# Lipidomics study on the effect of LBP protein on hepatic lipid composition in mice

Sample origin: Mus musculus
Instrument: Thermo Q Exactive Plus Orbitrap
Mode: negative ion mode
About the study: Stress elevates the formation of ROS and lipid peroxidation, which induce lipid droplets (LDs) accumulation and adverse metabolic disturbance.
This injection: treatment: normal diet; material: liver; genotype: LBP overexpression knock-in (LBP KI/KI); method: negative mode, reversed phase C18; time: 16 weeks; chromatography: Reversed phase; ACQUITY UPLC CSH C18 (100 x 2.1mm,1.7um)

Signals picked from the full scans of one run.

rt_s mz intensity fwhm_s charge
272 586.8162 7.5e4 31 -
272 530.8026 3.9e4 96 -
274 255.2311 2.5e5 20 1
274 441.1873 1.2e5 11 -
274 310.8555 5.3e4 85 -
274 462.8152 4.9e4 52 -
274 392.8932 4.7e4 24 -
274 323.2185 4.7e4 11 -
274 628.8700 3.8e4 17 -
274 779.2028 3.8e4 16 -
275 467.3169 1.6e5 11 1
275 377.2702 8.1e4 18 -
275 517.1686 6.1e4 11 -
276 592.8333 1.5e5 171 -
276 289.8835 7.1e4 65 -
276 467.1865 7.0e4 12 -
276 518.8286 5.5e4 70 -
276 491.1701 5.3e4 9 -
276 680.8170 5.3e4 34 -
276 433.8694 5.1e4 129 -
278 388.8713 2.1e5 213 -
278 335.8887 8.5e4 194 -
278 482.8735 8.1e4 105 -
278 254.9373 7.2e4 281 -
278 429.8741 4.9e4 55 -
278 215.0671 4.8e4 42 -
278 215.0236 4.2e4 24 -
278 464.8522 4.1e4 9 -
279 696.7910 4.2e4 65 -
281 718.7861 4.4e4 15 -
282 479.3167 1.3e5 12 1
282 660.8201 8.9e4 166 -
282 628.8042 3.9e4 74 -
283 456.8585 2.4e5 210 -
283 424.9086 7.9e4 206 -
283 379.9192 5.9e4 69 1
283 305.9155 4.2e4 57 -
283 328.9016 3.9e4 47 -
285 598.7898 5.1e4 107 -
285 390.8690 4.5e4 98 -
285 269.1740 4.5e4 164 -
286 379.2660 5.2e4 16 -
286 282.2500 5.1e4 15 -
286 722.7904 4.6e4 102 -
287 498.8460 8.1e4 183 -
287 400.8450 5.8e4 170 -
287 467.2034 4.8e4 8 -
290 336.8564 7.0e4 30 -
290 582.8164 4.7e4 104 -
291 527.3555 3.9e4 50 -
297 214.9524 4.4e4 55 -
297 301.5435 4.2e4 22 -
304 370.2760 6.9e4 18 -
305 404.9268 4.3e4 45 -
308 427.8559 4.4e4 136 -
308 672.7930 4.0e4 43 -
309 225.1476 4.0e4 15 -
310 215.0676 4.2e4 7 -
314 923.5010 2.3e5 14 1
316 804.5018 5.3e4 8 -
317 945.4826 4.8e4 14 1
317 526.8642 4.2e4 24 -
317 385.9367 4.1e4 36 -
317 229.1790 3.9e4 49 -
318 493.3326 5.3e4 9 1
318 762.5300 5.2e4 8 -
320 341.3038 5.7e4 8 -
320 497.8618 4.0e4 38 -
322 494.3586 6.8e4 10 -
324 634.8210 7.7e4 254 -
324 312.2241 6.5e4 46 -
324 301.5440 4.7e4 34 -
326 539.1350 4.2e4 103 -
329 506.8582 4.1e4 49 -
329 472.3330 3.9e4 105 -
331 635.3621 3.4e5 7 1
331 553.4554 2.7e5 8 1
331 543.4265 1.3e5 7 1
331 570.4457 1.2e5 8 -
331 215.0236 5.0e4 24 -
332 214.9890 4.1e4 7 -
333 514.8149 4.8e4 64 -
336 646.8520 4.0e4 42 -
337 503.1584 4.4e4 141 -
337 301.5394 4.1e4 15 -
339 430.8587 6.5e4 237 -
339 214.9496 4.6e4 54 -
339 462.8154 4.0e4 42 -
341 300.9000 7.7e4 276 -
343 779.2025 4.1e4 53 -
344 803.5268 8.9e4 7 -
344 215.0675 4.6e4 11 -
345 536.8190 5.6e4 107 -
345 628.8687 3.9e4 8 -
350 653.4596 6.0e4 8 -
350 588.8205 4.5e4 16 -
350 333.9360 3.9e4 68 -
352 587.6863 3.9e4 18 -
354 349.8727 1.8e5 8 -
354 247.8079 1.6e5 8 -
354 933.4853 9.6e4 5 1
354 588.6871 6.4e4 16 -
354 624.4217 5.4e4 8 -
354 494.6144 4.3e4 26 -
354 380.7114 3.9e4 38 -
355 233.9285 4.4e4 16 -
358 462.8755 3.4e5 228 -
358 336.8564 2.8e5 8 -
358 472.8306 2.6e5 7 -
358 367.9039 2.5e5 172 -
358 258.9140 2.2e5 129 -
358 299.9170 1.7e5 72 -
358 435.8909 1.6e5 5 -
358 384.8592 1.5e5 168 -
358 540.8172 1.5e5 7 -
358 834.5456 1.1e5 13 1
358 307.8537 9.2e4 7 -
358 316.8728 8.0e4 12 -
358 443.8283 7.9e4 5 -
358 503.8784 7.7e4 16 -
358 252.7759 6.7e4 19 -
358 332.8578 6.4e4 98 -
358 676.7934 5.8e4 12 -
358 273.1324 5.2e4 31 -
358 410.8618 5.2e4 64 -
359 594.8514 4.7e4 38 -
363 590.4427 7.6e4 7 -
364 791.4828 1.1e5 7 1
364 809.3634 6.7e4 5 -
364 215.0237 4.0e4 20 -
366 673.3897 1.9e5 8 1
366 741.3778 1.0e5 8 -
366 728.8079 5.4e4 100 -
367 718.7870 5.3e4 50 -
367 438.8711 4.8e4 129 -
367 858.5450 4.1e4 5 -
369 650.8646 1.3e5 146 -
369 523.0858 4.8e4 106 -
370 444.8882 5.3e4 92 -
370 780.8207 4.6e4 29 -
371 841.4981 1.9e5 7 1
373 406.8780 4.3e4 31 -
373 324.2523 3.9e4 50 -
374 540.3274 1.2e5 5 -
374 396.8893 7.4e4 83 -
374 588.8341 6.3e4 56 -
374 233.9287 4.1e4 11 -
375 283.2623 2.2e5 9 1
375 362.9386 1.7e5 253 -
375 644.8476 1.1e5 267 -
375 469.2189 1.0e5 8 -
375 402.8823 1.0e5 115 -
375 519.2008 9.8e4 7 -
375 439.8855 9.3e4 72 -
375 867.5122 9.0e4 6 -
375 666.8376 9.0e4 166 -
375 495.2182 8.9e4 7 -
375 371.8984 7.5e4 138 -
375 375.8753 7.5e4 49 -
375 538.1818 7.0e4 6 -
375 393.8912 5.7e4 133 -
375 734.8251 5.4e4 92 -
375 215.1634 5.2e4 119 -
375 225.9583 4.7e4 95 -
375 351.2500 4.7e4 7 -
375 232.9299 4.7e4 28 -
375 654.8036 3.9e4 58 -
377 582.8775 2.6e5 234 -
377 961.5998 1.7e5 6 1
377 915.5937 1.5e5 7 1
377 322.9019 1.4e5 147 -
377 879.4969 1.0e5 7 1
377 951.5717 9.8e4 6 1
377 618.8478 9.2e4 23 -
377 550.8602 8.9e4 33 -
377 458.8768 7.7e4 133 -
377 656.8188 7.5e4 27 -
377 491.3563 6.9e4 9 -
377 545.2000 5.0e4 11 -
377 214.9924 4.8e4 125 -
377 560.8827 4.8e4 155 -
377 344.1332 4.1e4 22 -
378 458.8599 4.3e4 35 -
378 792.7922 3.9e4 27 -
379 602.4430 3.2e5 8 1
379 579.3872 2.7e5 8 1
379 560.4319 1.7e5 7 1
379 647.3734 8.7e4 6 -
379 779.2036 4.0e4 8 -
381 370.8839 5.2e4 34 -
381 650.7989 4.8e4 74 -
381 411.8784 4.6e4 87 -
382 885.4839 7.3e4 7 1
382 215.0237 5.2e4 10 -
382 217.1059 4.8e4 92 -
382 412.8495 4.2e4 56 -
382 275.1482 3.9e4 100 -
384 923.4997 9.2e4 11 -
384 702.8082 6.6e4 16 -
384 672.7929 5.3e4 45 -
